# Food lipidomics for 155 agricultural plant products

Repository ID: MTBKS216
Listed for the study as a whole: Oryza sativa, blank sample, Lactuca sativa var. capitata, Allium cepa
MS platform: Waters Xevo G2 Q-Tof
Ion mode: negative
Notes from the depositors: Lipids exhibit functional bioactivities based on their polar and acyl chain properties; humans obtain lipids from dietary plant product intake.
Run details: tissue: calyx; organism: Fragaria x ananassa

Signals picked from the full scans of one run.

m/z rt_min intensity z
832.553 3.17 1.3e2 -
822.515 3.18 6.5e2 -
719.455 3.18 2.7e2 -
101.934 3.18 2.5e2 -
111.008 3.18 2.1e2 -
636.411 3.18 1.9e2 -
447.061 3.18 1.6e2 -
823.533 3.18 4.0e2 -
320.717 3.18 2.8e2 -
136.051 3.18 2.7e2 -
159.973 3.18 2.1e2 -
115.002 3.18 1.2e2 -
324.708 3.19 1.7e2 -
860.567 3.21 3.6e2 -
905.465 3.22 4.0e2 -
669.458 3.22 2.7e2 -
922.470 3.23 4.0e2 -
907.537 3.26 6.1e2 -
597.392 3.26 5.7e2 -
764.458 3.26 4.3e2 -
800.536 3.26 2.7e2 -
531.365 3.27 5.7e2 -
159.977 3.27 1.9e2 -
947.518 3.27 1.3e2 -
943.518 3.27 6.6e2 -
133.016 3.27 3.9e2 -
944.509 3.27 3.8e2 1
1067.526 3.27 3.5e2 1
119.028 3.27 2.7e2 -
144.885 3.27 2.3e2 -
671.461 3.27 1.6e2 -
134.896 3.27 1.5e2 -
369.334 3.28 6.1e2 -
144.882 3.28 3.7e2 -
1067.498 3.28 3.0e2 -
972.545 3.28 2.2e2 -
878.552 3.28 2.0e2 -
787.467 3.29 2.4e2 -
130.042 3.29 2.4e2 -
621.432 3.29 2.5e2 -
322.718 3.29 3.9e2 -
221.843 3.29 3.5e2 -
818.523 3.29 3.4e2 -
818.571 3.29 2.8e2 -
609.433 3.29 1.5e2 -
665.409 3.30 5.6e2 -
219.846 3.30 4.7e2 -
195.812 3.30 3.5e2 -
1073.627 3.30 2.3e2 -
1005.507 3.30 1.9e2 -
134.037 3.30 1.7e2 -
813.486 3.30 6.7e2 1
589.390 3.30 2.2e2 -
633.444 3.31 3.8e2 -
620.423 3.31 3.4e2 -
142.879 3.33 4.1e2 -
299.206 3.33 3.4e2 -
794.507 3.33 2.5e2 -
830.484 3.33 1.8e2 -
634.434 3.34 1.7e2 -
111.008 3.34 1.6e2 -
912.597 3.34 1.2e2 -
744.469 3.35 3.3e2 -
928.611 3.35 2.8e2 -
1072.600 3.35 1.4e2 -
111.015 3.35 2.1e2 -
912.581 3.35 1.6e2 -
109.041 3.36 6.6e2 -
1133.594 3.36 4.2e2 -
787.497 3.36 4.6e2 -
133.015 3.36 3.0e2 -
740.457 3.36 2.4e2 -
665.447 3.37 4.5e2 -
662.470 3.37 4.1e2 -
106.042 3.37 1.8e2 -
924.477 3.37 1.4e2 -
787.508 3.38 6.6e2 -
842.506 3.38 6.5e2 -
801.478 3.38 4.9e2 1
794.485 3.38 3.5e2 -
980.568 3.38 3.3e2 -
886.586 3.38 2.9e2 -
957.534 3.38 2.4e2 -
921.551 3.38 2.0e2 -
907.481 3.38 1.8e2 -
843.496 3.39 2.2e2 -
969.566 3.40 3.9e2 -
664.442 3.40 1.8e2 -
1199.890 3.41 4.2e2 -
138.021 3.41 1.2e2 -
320.715 3.42 3.1e2 -
1187.856 3.42 2.4e2 -
727.450 3.42 2.3e2 -
742.476 3.44 6.3e2 -
909.558 3.44 2.6e2 -
180.845 3.45 5.8e2 -
910.564 3.45 2.8e2 -
830.518 3.45 1.4e2 -
970.526 3.46 3.0e2 -
144.879 3.46 2.4e2 -
974.549 3.49 6.6e2 -
1033.531 3.49 6.5e2 -
191.022 3.51 3.9e2 -
706.449 3.51 1.9e2 -
985.575 3.57 6.2e2 -
819.509 3.57 4.7e2 -
887.370 3.62 6.2e2 -
1512.995 3.62 5.6e2 -
890.521 3.64 1.7e2 -
142.879 3.67 3.8e2 -
812.486 3.67 2.8e2 -
144.885 3.67 2.0e2 -
100.933 3.68 5.6e2 -
109.043 3.68 5.2e2 -
837.538 3.68 3.8e2 -
718.459 3.68 1.6e2 -
974.573 3.71 4.0e2 -
191.017 3.73 4.8e2 -
106.042 3.75 1.2e2 -
839.532 3.77 6.0e2 -
757.500 3.77 4.0e2 -
862.540 3.77 3.6e2 -
797.549 3.77 3.1e2 -
1524.022 3.81 3.5e2 -
683.447 3.84 2.4e2 -
847.523 3.89 6.7e2 -
743.476 3.89 5.0e2 -
964.607 3.89 2.5e2 -
111.008 3.89 2.2e2 -
182.839 3.89 1.4e2 -
100.934 3.91 6.3e2 -
742.542 3.91 6.0e2 -
850.554 3.93 5.7e2 1
692.434 3.93 3.5e2 -
969.494 3.93 1.7e2 -
144.879 3.98 3.3e2 -
123.023 3.98 1.2e2 -
1494.051 4.01 5.1e2 -
767.550 4.05 2.8e2 -
1521.061 4.05 2.8e2 -
124.052 4.05 2.1e2 -
772.532 4.05 1.6e2 -
142.883 4.07 1.8e2 -
869.538 4.07 1.6e2 -
695.466 4.09 6.6e2 -
176.847 4.09 4.9e2 -
746.507 4.09 1.8e2 -
759.515 4.11 4.3e2 -
599.502 4.12 4.7e2 -
817.527 4.12 4.4e2 -
864.546 4.12 3.0e2 -
1246.709 4.12 2.1e2 -
829.561 4.12 6.9e2 -
843.545 4.12 5.0e2 -
485.286 4.12 3.7e2 -
647.452 4.12 2.9e2 -
738.402 4.12 2.8e2 -
810.547 4.12 2.6e2 -
621.430 4.12 2.2e2 -
667.436 4.12 1.6e2 -
491.417 4.12 1.0e2 -
853.577 4.13 4.1e2 -
487.404 4.13 4.1e2 -
825.546 4.14 5.8e2 -
844.566 4.14 2.5e2 -
136.054 4.14 1.5e2 -
999.619 4.14 3.7e2 -
781.622 4.14 3.1e2 -
969.503 4.14 1.5e2 -
889.549 4.14 1.1e2 -
854.594 4.14 1.8e2 -
811.567 4.16 3.6e2 -
142.879 4.16 3.0e2 -
1556.107 4.16 1.5e2 -
792.543 4.17 4.1e2 -
109.038 4.17 3.2e2 -
429.331 4.17 1.7e2 -
1472.074 4.19 5.0e2 1
439.383 4.21 3.2e2 -
1102.614 4.22 4.4e2 -
980.595 4.24 5.8e2 -
1031.634 4.24 3.5e2 -
299.201 4.24 1.9e2 -
801.555 4.26 6.3e2 -
975.618 4.26 3.0e2 -
1039.584 4.26 2.6e2 -
1030.637 4.26 1.2e2 -
1260.708 4.27 3.6e2 -
503.415 4.27 3.0e2 -
949.563 4.28 2.3e2 -
870.556 4.28 2.0e2 -
465.390 4.28 1.1e2 -
109.041 4.29 4.8e2 -
548.410 4.29 4.4e2 -
790.555 4.29 4.2e2 -
191.021 4.29 3.3e2 -
106.040 4.29 1.7e2 -
1586.141 4.29 1.2e2 -
157.932 4.29 1.1e2 -
758.576 4.30 6.0e2 -
